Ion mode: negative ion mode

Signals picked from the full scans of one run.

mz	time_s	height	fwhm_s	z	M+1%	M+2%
817.555	1080	1.7e1	4	-	-	-
142.947	1080	1.0e1	4	-	-	-
482.794	1081	2.5e1	3	-	-	-
759.569	1081	2.4e1	7	-	-	-
363.805	1081	2.1e1	5	-	-	-
129.882	1081	2.1e1	7	-	-	-
350.854	1081	1.3e1	8	-	-	-
497.726	1081	1.2e1	6	-	-	-
379.793	1081	4.1e1	8	-	-	-
533.719	1081	3.5e1	3	-	-	-
566.703	1081	2.9e1	5	-	-	-
652.653	1081	2.5e1	4	-	-	-
673.629	1081	2.2e1	4	-	-	-
743.574	1081	2.0e1	5	-	-	-
534.730	1081	1.4e1	6	-	-	-
150.919	1081	7.1e0	4	-	-	-
525.718	1082	4.5e1	9	-	-	-
186.883	1082	1.6e1	6	-	-	-
162.933	1082	1.0e1	5	-	-	-
463.730	1082	8.1e0	4	-	-	-
714.636	1082	2.3e1	7	-	-	-
722.574	1082	1.2e1	5	-	-	-
365.789	1082	1.1e1	7	-	-	-
408.785	1083	4.5e1	5	-	-	-
362.791	1083	2.6e1	4	-	-	-
421.798	1083	2.0e1	4	-	-	-
117.935	1083	1.9e1	5	-	-	-
574.707	1083	1.7e1	5	-	-	-
455.795	1083	1.4e1	7	-	-	-
215.867	1083	1.3e1	5	-	-	-
556.709	1083	2.2e1	6	-	-	-
129.880	1083	1.4e1	5	-	-	-
727.618	1083	1.3e1	4	-	-	-
670.645	1083	1.0e1	3	-	-	-
671.655	1084	4.0e1	3	-	-	-
136.913	1084	3.8e1	4	-	-	-
364.800	1084	3.8e1	6	-	-	-
716.647	1084	3.1e1	6	-	-	-
609.660	1084	2.7e1	3	-	-	-
699.631	1084	1.9e1	4	-	-	-
482.780	1084	1.6e1	5	-	-	-
521.728	1084	2.2e1	4	-	-	-
105.937	1084	1.1e1	11	-	-	-
306.811	1084	9.1e0	5	-	-	-
538.728	1085	1.6e1	2	-	-	-
643.656	1085	1.0e1	3	-	-	-
480.731	1085	2.7e1	6	-	-	-
537.725	1085	2.3e1	5	-	-	-
755.591	1085	1.9e1	6	-	-	-
599.708	1085	1.6e1	4	-	-	-
644.628	1085	1.5e1	3	-	-	-
605.640	1085	1.5e1	7	-	-	-
303.868	1085	8.1e0	4	-	-	-
566.723	1086	2.2e1	3	-	-	-
496.713	1086	3.1e1	8	-	-	-
129.886	1086	1.5e1	5	-	-	-
157.933	1086	6.1e0	4	-	-	-
582.716	1087	2.0e1	5	-	-	-
219.881	1087	1.9e1	3	-	-	-
100.932	1087	1.4e1	6	-	-	-
136.870	1087	8.1e0	6	-	-	-
305.864	1087	1.6e1	5	-	-	-
117.940	1087	1.3e1	6	-	-	-
253.839	1088	1.5e1	8	-	-	-
207.840	1088	9.9e0	4	-	-	-
460.762	1088	7.4e0	4	-	-	-
506.739	1088	8.1e0	4	-	-	-
469.780	1089	3.1e1	5	-	-	-
455.785	1089	2.0e1	3	-	-	-
100.954	1089	1.2e1	6	-	-	-
625.648	1089	9.1e0	5	-	-	-
145.934	1089	3.5e1	5	-	-	-
171.872	1089	8.5e0	4	-	-	-
114.948	1089	7.4e0	6	-	-	-
475.732	1089	7.1e0	6	-	-	-
129.881	1090	1.5e1	2	-	-	-
152.898	1090	3.2e1	8	-	-	-
525.728	1090	2.9e1	4	-	-	-
180.899	1090	1.7e1	3	-	-	-
687.619	1090	1.2e1	3	-	-	-
469.793	1091	3.4e1	4	-	-	-
334.798	1091	3.2e1	7	-	-	-
580.683	1091	1.2e1	4	-	-	-
786.572	1091	8.1e0	4	-	-	-
117.933	1091	1.1e1	5	-	-	-
650.663	1092	9.1e0	5	-	-	-
115.921	1092	8.4e0	6	-	-	-
309.865	1092	5.1e0	5	-	-	-
116.935	1092	2.1e1	4	-	-	-
387.795	1092	1.0e1	5	-	-	-
100.933	1092	9.1e0	6	-	-	-
335.796	1093	9.1e0	4	-	-	-
135.903	1093	8.0e0	3	-	-	-
116.930	1093	1.7e1	6	-	-	-
492.726	1093	1.5e1	4	-	-	-
183.018	1093	1.4e1	9	-	-	-
164.896	1094	1.0e1	4	-	-	-
230.880	1094	8.1e0	4	-	-	-
160.894	1094	5.1e0	5	-	-	-
103.922	1095	2.3e1	16	-	-	-
364.805	1095	1.8e1	9	-	-	-
687.662	1095	1.1e1	3	-	-	-
681.632	1095	7.1e0	4	-	-	-
162.895	1095	1.1e1	8	-	-	-
535.716	1095	1.1e1	5	-	-	-
136.912	1095	1.0e1	5	-	-	-
457.780	1095	1.0e1	8	-	-	-
542.724	1095	8.1e0	7	-	-	-
534.725	1095	4.1e0	5	-	-	-
319.797	1096	9.8e0	5	-	-	-
572.720	1096	9.1e0	3	-	-	-
566.736	1096	6.0e0	4	-	-	-
467.778	1097	9.6e0	3	-	-	-
568.725	1097	9.1e0	4	-	-	-
146.895	1097	6.1e0	3	-	-	-
298.827	1097	5.1e0	3	-	-	-
352.863	1098	2.2e1	8	-	-	-
521.726	1098	7.8e0	6	-	-	-
156.897	1098	7.1e0	5	-	-	-
190.882	1098	6.1e0	3	-	-	-
229.021	1098	9.1e0	3	-	-	-
264.875	1098	8.1e0	6	-	-	-
278.853	1098	6.7e0	5	-	-	-
626.652	1098	6.1e0	2	-	-	-
679.632	1098	5.1e0	4	-	-	-
134.989	1099	1.0e1	6	-	-	-
101.945	1099	8.7e0	3	-	-	-
105.933	1099	6.1e0	5	-	-	-
118.948	1099	5.1e0	7	-	-	-
547.657	1100	3.0e0	5	-	-	-
379.794	1100	1.6e1	5	-	-	-
171.870	1100	9.4e0	5	-	-	-
523.714	1100	7.1e0	5	-	-	-
527.741	1100	4.1e0	3	-	-	-
388.795	1100	3.0e0	5	-	-	-
554.735	1102	5.5e0	4	-	-	-
336.859	1103	1.7e1	7	-	-	-
493.677	1103	3.0e0	4	-	-	-
162.898	1103	1.0e1	7	-	-	-
156.901	1103	1.0e1	3	-	-	-
229.019	1103	6.1e0	5	-	-	-
128.933	1103	4.1e0	6	-	-	-
541.725	1104	1.3e1	5	-	-	-
162.987	1104	1.3e1	7	-	-	-
129.884	1104	9.1e0	7	-	-	-
570.729	1105	1.9e1	4	-	-	-
352.859	1105	1.6e1	4	-	-	-
207.939	1105	5.1e0	5	-	-	-
217.863	1105	2.5e1	6	-	-	-
525.732	1105	1.4e1	3	-	-	-
117.939	1105	7.2e0	4	-	-	-
137.009	1106	4.5e1	4	-	-	-
424.787	1106	1.5e1	8	-	-	-
152.905	1106	1.5e1	5	-	-	-
230.868	1106	5.0e0	5	-	-	-
118.998	1107	1.2e1	4	-	-	-
174.967	1107	5.1e0	4	-	-	-
138.914	1107	5.1e0	2	-	-	-
494.697	1107	4.1e0	4	-	-	-
132.866	1107	4.1e0	2	-	-	-
162.989	1108	1.0e1	6	-	-	-
129.887	1108	6.1e0	4	-	-	-
197.902	1108	4.1e0	4	-	-	-
498.806	1108	3.0e0	4	-	-	-
176.847	1108	2.0e0	5	-	-	-
150.915	1108	8.2e0	3	-	-	-
290.797	1108	6.2e0	5	-	-	-
128.929	1108	5.1e0	4	-	-	-
100.937	1109	8.4e0	6	-	-	-
136.912	1109	6.1e0	11	-	-	-
248.802	1109	2.0e0	4	-	-	-
307.858	1109	2.4e1	3	-	-	-
212.839	1109	5.1e0	5	-	-	-
103.920	1110	1.4e1	3	-	-	-
217.863	1110	2.5e1	4	-	-	-
275.861	1110	4.1e0	3	-	-	-
151.925	1110	4.1e0	6	-	-	-
117.939	1110	3.4e0	4	-	-	-
322.853	1110	3.0e0	3	-	-	-
134.990	1111	9.1e0	7	-	-	-
303.864	1111	6.1e0	4	-	-	-
188.943	1111	5.1e0	4	-	-	-
597.767	1111	2.0e0	5	-	-	-
164.897	1111	9.7e0	8	-	-	-
130.889	1111	5.1e0	5	-	-	-
804.592	1112	5.1e0	4	-	-	-
144.906	1112	5.1e0	3	-	-	-
295.833	1112	4.1e0	4	-	-	-
679.685	1112	3.0e0	3	-	-	-
146.941	1113	3.5e1	8	-	-	-
178.984	1113	7.1e0	6	-	-	-
118.937	1113	5.1e0	3	-	-	-
527.688	1113	4.1e0	3	-	-	-
128.934	1113	3.0e0	2	-	-	-
173.872	1114	3.3e1	6	-	-	-
117.930	1114	7.1e0	5	-	-	-
100.959	1114	5.1e0	5	-	-	-
143.893	1114	2.0e0	3	-	-	-
162.986	1115	1.8e1	11	-	-	-
103.921	1115	1.6e1	5	-	-	-
